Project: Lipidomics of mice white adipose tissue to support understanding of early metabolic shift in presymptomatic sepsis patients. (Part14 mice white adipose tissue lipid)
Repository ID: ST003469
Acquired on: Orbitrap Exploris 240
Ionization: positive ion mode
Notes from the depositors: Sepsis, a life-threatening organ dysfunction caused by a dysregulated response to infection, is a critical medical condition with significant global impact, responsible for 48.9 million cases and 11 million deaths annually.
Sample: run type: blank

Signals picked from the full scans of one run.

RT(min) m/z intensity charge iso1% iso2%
13.83 1160.361 7.3e5 1 68 42
13.83 1039.250 6.5e5 1 87 -
13.83 1263.190 5.0e5 - - -
13.83 1177.279 4.9e5 - - -
13.83 1197.138 4.3e5 1 108 -
13.83 1108.398 3.4e5 - - -
13.83 1106.315 3.0e5 - - -
13.83 1202.225 2.9e5 1 110 -
13.83 424.364 2.8e5 - - -
13.83 1120.325 2.5e5 - - -
13.83 496.421 2.5e5 - - -
13.83 528.411 2.5e5 - - -
13.83 440.358 2.4e5 - - -
13.83 584.473 2.3e5 - - -
13.83 600.468 2.1e5 - - -
13.83 514.395 2.1e5 - - -
13.83 1102.199 2.0e5 1 88 -
13.83 744.453 1.9e5 - - -
13.83 774.566 1.9e5 - - -
13.83 332.331 1.5e5 - - -
13.85 1258.107 1.1e6 - - -
13.85 1158.362 6.3e5 1 96 -
13.85 951.198 3.5e5 - - -
13.85 950.197 3.4e5 - - -
13.85 1217.237 3.1e5 - - -
13.85 1371.364 3.1e5 - - -
13.85 1262.192 3.0e5 - - -
13.85 950.802 2.1e5 - - -
13.85 611.628 1.9e5 - - -
13.85 354.285 1.8e5 - - -
13.86 1269.267 1.3e6 1 72 51
13.86 1325.319 4.3e5 1 72 50
13.86 628.551 3.2e5 - - -
13.86 388.254 2.6e5 - - -
13.86 1289.269 2.5e5 - - -
13.86 558.422 2.4e5 - - -
13.86 569.433 2.2e5 - - -
13.86 555.177 2.1e5 - - -
13.86 1192.239 1.9e5 - - -
13.86 1045.329 1.5e5 - - -
13.87 1444.382 1.5e6 1 129 -
13.87 1267.268 1.1e6 - - -
13.87 686.440 6.1e5 - - -
13.87 1322.325 3.9e5 - - -
13.87 625.237 2.5e5 - - -
13.87 748.546 2.0e5 - - -
13.88 1054.222 1.1e6 1 103 89
13.88 1286.271 9.4e5 1 79 -
13.88 1068.240 8.7e5 1 97 109
13.88 389.397 5.8e5 - - -
13.88 1115.356 4.1e5 - - -
13.88 1333.224 3.8e5 - - -
13.88 1346.238 3.5e5 - - -
13.88 1053.209 3.5e5 - - -
13.89 701.409 5.5e5 1 44 -
13.89 1393.188 3.0e5 - - -
13.89 1328.309 1.7e5 - - -
13.91 764.574 1.0e6 - - -
13.91 750.559 9.6e5 - - -
13.91 482.405 5.8e5 - - -
13.92 1186.307 1.9e6 1 116 92
13.92 1224.195 1.9e6 3 131 -
13.92 681.484 1.6e6 - - -
13.92 1118.329 1.4e6 1 64 -
13.92 1088.322 1.3e6 - - -
13.92 1162.284 1.2e6 1 107 -
13.92 1087.326 1.1e6 - - -
13.92 305.091 1.0e6 - - -
13.92 305.591 1.0e6 - - -
13.92 702.214 9.8e5 - - -
13.92 305.331 9.0e5 - - -
13.92 305.082 8.5e5 - - -
13.92 227.449 7.4e5 - - -
13.92 610.185 5.9e5 - - -
13.92 685.205 5.0e5 - - -
13.93 1310.197 1.8e6 - - -
13.93 1367.260 1.7e6 1 114 93
13.93 305.342 1.1e6 - - -
13.93 1140.207 1.1e6 - - -
13.93 308.026 9.5e5 - - -
13.93 1234.358 8.7e5 1 112 85
13.93 1372.362 8.6e5 - - -
13.93 628.195 7.2e5 - - -
13.93 804.489 5.8e5 - - -
13.94 1442.256 1.8e6 - - -
13.94 1141.208 1.6e6 - - -
13.94 268.978 1.4e6 - - -
13.94 285.010 1.4e6 - - -
13.94 1366.262 1.1e6 - - -
13.94 429.089 8.5e5 - - -
13.94 1166.286 7.1e5 - - -
13.94 736.500 6.0e5 - - -
13.94 1341.336 5.9e5 - - -
13.95 1155.181 7.3e5 1 87 -
13.95 776.232 5.8e5 - - -
13.97 936.307 1.5e6 1 82 99
13.97 1298.237 1.5e6 - - -
13.97 1265.211 1.3e6 - - -
13.97 556.442 3.4e5 - - -
13.98 963.252 1.5e6 1 79 58
13.98 998.289 1.4e6 1 81 65
13.98 982.295 1.1e6 1 93 -
13.98 1278.226 1.0e6 1 95 -
13.98 1287.271 9.0e5 - - -
13.98 1264.206 8.4e5 - - -
13.98 703.214 3.8e5 - - -
13.99 1323.324 1.8e6 1 103 78
13.99 1285.273 1.3e6 - - -
13.99 1322.323 1.3e6 - - -
13.99 1327.319 7.0e5 1 55 -
13.99 1309.298 4.7e5 - - -
14.00 1311.297 3.1e5 - - -
14.00 1415.224 3.1e5 - - -
14.00 752.562 2.8e5 - - -
14.00 702.413 2.7e5 - - -
14.01 685.436 1.3e6 1 55 14
14.01 966.315 7.0e5 1 86 87
14.01 1159.367 3.9e5 1 95 -
14.01 1251.226 3.4e5 - - -
14.01 1429.237 3.1e5 - - -
14.01 496.420 2.8e5 - - -
14.02 1117.334 1.5e6 1 88 -
14.02 1080.239 1.4e6 1 90 60
14.02 1095.216 1.2e6 1 95 87
14.02 1067.645 8.5e5 1 64 -
14.02 1197.140 8.2e5 1 111 -
14.02 950.199 4.4e5 - - -
14.02 1120.330 4.0e5 - - -
14.02 1281.312 4.0e5 - - -
14.02 949.199 3.8e5 - - -
14.02 877.267 3.7e5 - - -
14.02 1248.285 3.6e5 - - -
14.02 1247.286 2.8e5 - - -
14.02 710.519 2.7e5 - - -
14.02 630.194 2.4e5 - - -
14.02 1196.224 1.9e5 - - -
14.02 700.426 1.7e5 - - -
14.02 533.280 1.6e5 - - -
14.03 1208.296 1.5e6 - - -
14.03 666.687 1.4e6 1 45 -
14.03 593.598 1.4e6 1 43 -
14.03 1079.238 1.2e6 - - -
14.03 1199.137 1.2e6 1 82 50
14.03 1203.225 7.0e5 - - -
14.03 1159.184 6.0e5 1 114 104
14.03 1202.225 5.4e5 - - -
14.03 1039.250 4.9e5 - - -
14.03 1136.345 4.2e5 - - -
14.03 876.268 4.0e5 - - -
14.03 297.083 3.8e5 - - -
14.03 470.369 2.0e5 - - -
14.03 584.473 1.4e5 - - -
14.04 1102.318 2.0e6 1 90 86
14.04 1371.364 5.3e5 - - -
14.04 1080.294 3.5e5 - - -
14.04 1193.235 2.6e5 - - -
14.04 240.096 2.1e5 - - -
14.04 851.252 2.0e5 - - -
14.04 616.584 1.7e5 - - -
14.04 790.586 1.6e5 - - -
14.04 745.259 1.5e5 - - -
14.05 1227.304 8.1e5 - - -
14.05 344.228 2.4e5 - - -
14.05 652.671 2.0e5 - - -
14.05 700.255 1.7e5 - - -
14.06 966.226 1.6e6 1 83 81
14.06 1477.244 6.3e5 - - -
14.06 1023.289 2.5e5 - - -
14.07 701.409 5.5e5 - - -
14.07 1001.288 5.2e5 - - -
14.07 1026.283 3.2e5 1 84 -
14.07 778.917 2.1e5 - - -
14.10 1142.200 3.8e5 - - -
14.10 1100.219 3.1e5 - - -
14.10 1399.992 1.9e5 - - -
14.10 609.381 1.6e5 - - -
14.11 1190.312 1.6e6 - - -
14.11 1137.172 9.2e5 1 96 72
14.11 1251.228 8.9e5 1 124 72
14.11 1250.226 6.6e5 - - -
14.11 1140.212 5.0e5 - - -
14.11 1010.250 4.2e5 1 98 99
14.11 304.300 3.8e5 - - -
14.11 878.266 3.8e5 - - -
14.11 1157.271 3.0e5 - - -
14.11 1307.290 2.8e5 - - -
14.11 1421.273 2.7e5 - - -
14.11 1345.242 2.5e5 - - -
14.11 850.252 2.2e5 - - -
14.11 740.640 2.1e5 - - -
14.11 1139.255 2.0e5 - - -
14.11 522.204 1.6e5 - - -
14.11 1181.298 1.6e5 - - -
14.12 1262.357 1.0e6 1 117 -
14.12 982.252 8.3e5 1 85 79
14.12 1141.211 7.1e5 - - -
14.12 1355.254 7.0e5 1 108 75
14.12 1052.373 5.7e5 1 91 98
14.12 1101.216 5.3e5 1 39 46
14.12 1419.280 4.6e5 - - -
14.12 1155.183 4.5e5 1 99 106
14.12 1038.351 4.4e5 1 90 -
14.12 1416.278 3.7e5 - - -
14.12 1228.222 2.9e5 - - -
14.12 1389.289 2.3e5 - - -
14.12 1018.240 2.2e5 - - -
14.12 536.166 2.1e5 - - -
14.12 731.535 2.0e5 - - -
14.12 625.237 2.0e5 - - -
14.12 278.893 2.0e5 - - -
14.12 665.497 1.3e5 - - -
14.13 1024.342 9.4e5 1 94 80
14.13 1371.270 5.9e5 - - -
14.13 1476.244 4.2e5 - - -
14.13 1101.306 3.6e5 - - -
14.13 760.463 2.7e5 - - -
14.13 226.952 2.5e5 - - -
14.13 759.226 2.5e5 - - -
14.13 549.507 2.1e5 - - -
14.13 721.507 1.4e5 - - -
14.14 463.131 3.5e5 - - -
14.14 1100.303 2.5e5 - - -
14.14 555.177 2.1e5 - - -
14.14 756.633 1.8e5 - - -
14.15 1221.256 1.8e6 - - -
14.15 1326.321 8.4e5 - - -
14.15 770.258 8.2e5 - - -
14.15 771.260 6.9e5 1 74 -
14.15 1202.226 6.6e5 1 87 -
14.15 1294.286 4.7e5 - - -
14.15 781.580 2.6e5 - - -
14.15 1252.330 2.4e5 - - -
14.15 1162.184 2.4e5 - - -
14.15 1348.154 1.9e5 - - -
14.15 331.248 1.5e5 - - -
14.16 888.303 1.7e6 1 86 71
14.16 1253.337 3.9e5 - - -
14.16 983.301 2.5e5 - - -
14.16 759.565 1.8e5 - - -
14.16 1329.309 1.8e5 - - -
14.16 892.542 1.7e5 - - -
14.17 1445.377 4.1e5 - - -
14.17 224.128 3.2e5 - - -
14.18 1067.644 1.2e6 1 101 -
14.18 892.299 7.1e5 - - -
14.19 758.258 1.4e6 1 74 -
14.19 684.203 6.5e5 - - -
14.19 227.450 4.8e5 - - -
14.19 274.274 4.6e5 - - -
14.20 1321.379 1.8e6 - - -
14.20 1296.624 1.7e6 - - -
14.20 1259.321 1.6e6 1 118 -
14.20 355.070 1.6e6 - - -
14.20 299.062 1.3e6 - - -
14.20 1297.103 1.1e6 - - -
14.20 285.010 9.5e5 - - -
14.20 751.557 9.4e5 - - -
14.20 268.978 9.3e5 - - -
14.20 1084.674 8.4e5 - - -
14.20 323.597 7.3e5 - - -
14.20 324.335 7.0e5 - - -
14.20 323.847 7.0e5 - - -
14.20 324.346 6.9e5 - - -
14.20 1365.438 6.4e5 - - -
14.20 324.596 4.7e5 - - -
14.20 446.121 3.6e5 - - -
14.22 1280.367 1.7e6 1 121 -
14.22 1310.381 6.5e5 - - -
14.22 1308.385 6.5e5 - - -
14.22 388.254 5.0e5 - - -
14.22 1117.345 4.4e5 - - -
14.22 438.379 3.8e5 - - -
14.22 225.043 3.4e5 - - -
14.23 1356.323 6.3e5 - - -
14.23 1150.313 5.8e5 1 57 -
14.23 1414.377 5.6e5 1 74 -
14.23 1446.377 4.5e5 1 100 -
14.23 239.149 3.6e5 - - -
14.24 638.656 7.4e5 - - -
14.24 1277.411 4.6e5 - - -
14.24 1204.379 3.5e5 - - -
14.25 656.619 1.9e6 1 57 -
14.25 597.546 1.6e6 1 32 -
14.25 642.603 1.5e6 1 44 -
14.25 341.305 1.3e6 - - -
14.25 687.515 1.2e6 1 40 -
14.25 1161.348 9.9e5 1 63 -
14.25 1232.041 9.3e5 1 75 -
14.25 670.634 5.5e5 - - -
14.25 677.486 4.5e5 - - -
14.25 710.515 4.0e5 - - -
14.25 836.237 2.2e5 - - -
14.25 696.651 1.6e5 - - -
14.26 313.274 1.2e6 - - -
14.26 750.408 6.8e5 - - -
14.26 752.406 4.1e5 - - -
14.26 950.802 3.6e5 - - -
14.26 710.394 2.3e5 - - -
14.26 625.237 1.6e5 - - -
14.27 1326.321 1.8e6 - - -
14.27 1272.259 1.1e6 - - -
14.27 778.589 8.6e5 1 59 -
14.27 1308.299 5.6e5 1 119 97
14.27 1370.270 4.3e5 - - -
14.27 1354.255 3.4e5 - - -
14.28 1113.340 1.8e6 - - -
14.28 1112.339 1.6e6 - - -
14.28 1086.307 8.4e5 1 73 -
14.28 1100.324 6.8e5 1 89 46
14.28 1084.305 6.7e5 1 104 -
14.28 1328.317 4.9e5 - - -
14.28 1098.323 4.4e5 - - -
14.28 1123.242 4.3e5 - - -
14.28 1391.189 4.0e5 1 56 -
14.28 685.204 2.7e5 - - -
14.28 985.241 2.6e5 - - -
14.28 584.473 2.6e5 - - -
14.28 520.333 2.5e5 - - -
14.28 984.255 2.0e5 - - -
14.28 851.252 2.0e5 - - -
14.29 721.596 1.5e6 1 52 -
14.29 1155.382 1.0e6 - - -
14.29 1146.268 7.2e5 1 71 -
14.29 1099.326 5.6e5 - - -
14.29 1141.367 5.4e5 - - -
14.29 1037.270 5.1e5 - - -
14.29 804.489 3.3e5 - - -
14.29 924.270 2.8e5 1 80 -
14.29 852.250 2.1e5 - - -
14.30 1115.194 1.2e6 3 114 -
14.30 1116.514 1.1e6 - - -
14.30 1115.484 9.8e5 - - -
14.30 1115.226 9.5e5 - - -
14.30 359.028 8.4e5 - - -
14.30 355.070 7.7e5 1 31 -
14.30 1039.267 6.1e5 - - -
14.30 1158.290 5.8e5 1 90 92
14.30 285.010 5.6e5 - - -
14.30 1341.337 4.6e5 1 90 81
14.30 1192.259 3.8e5 - - -
14.30 848.516 3.6e5 - - -
14.30 1171.329 3.3e5 - - -
14.30 760.464 3.0e5 - - -
14.30 278.843 2.6e5 - - -
14.30 759.224 2.6e5 - - -
14.30 1178.302 2.5e5 - - -
14.30 278.593 2.5e5 - - -
14.30 279.093 2.4e5 - - -
14.30 1099.215 2.2e5 - - -
14.30 720.875 1.6e5 - - -
14.30 217.105 1.3e5 - - -
14.31 716.640 1.1e6 1 41 -
14.31 950.285 8.5e5 1 79 63
14.31 1038.271 5.5e5 - - -
14.31 1073.308 4.8e5 - - -
14.31 1481.241 4.1e5 1 54 -
14.31 760.222 3.2e5 - - -
14.31 1161.283 3.1e5 - - -
14.32 1010.323 9.0e5 1 84 94
14.32 1338.383 3.8e5 - - -
14.32 943.352 2.0e5 - - -
14.32 751.557 1.8e5 - - -
14.33 1281.307 1.3e6 1 102 78
14.33 1280.306 7.6e5 - - -
14.33 1372.269 2.5e5 - - -
14.33 810.604 2.3e5 - - -
14.33 1340.381 2.1e5 - - -
14.33 514.395 1.7e5 - - -
14.33 628.383 1.5e5 - - -
14.33 1401.248 1.4e5 - - -
14.35 774.358 7.3e5 1 43 -
14.35 758.384 2.4e5 - - -
14.35 701.527 1.7e5 - - -
14.35 1162.276 1.7e5 - - -
14.36 1355.254 4.0e5 1 45 -
14.36 1103.306 1.6e5 - - -
14.36 587.548 1.4e5 - - -
14.37 772.274 1.2e6 1 71 57
14.37 1459.313 1.3e5 - - -
14.38 1477.243 9.1e5 - - -
14.38 1368.271 3.9e5 1 114 -
14.38 1280.372 2.6e5 - - -
14.38 657.586 1.8e5 - - -
14.38 522.205 1.3e5 - - -
14.39 892.244 1.9e6 1 86 75
14.39 967.318 2.8e5 1 83 -
14.39 948.307 1.9e5 - - -
14.39 661.539 1.7e5 - - -
14.39 942.350 1.6e5 - - -
14.40 1232.274 4.6e5 1 115 109
14.40 966.317 2.8e5 - - -
14.40 990.407 2.3e5 - - -
14.41 1479.242 9.7e5 1 72 -
14.41 1476.242 7.3e5 - - -
14.41 1176.210 4.9e5 1 108 -
14.41 656.583 4.1e5 - - -
14.42 1388.288 6.4e5 - - -
14.42 1472.340 6.0e5 - - -
14.42 549.507 2.8e5 - - -
14.42 1146.332 2.7e5 - - -
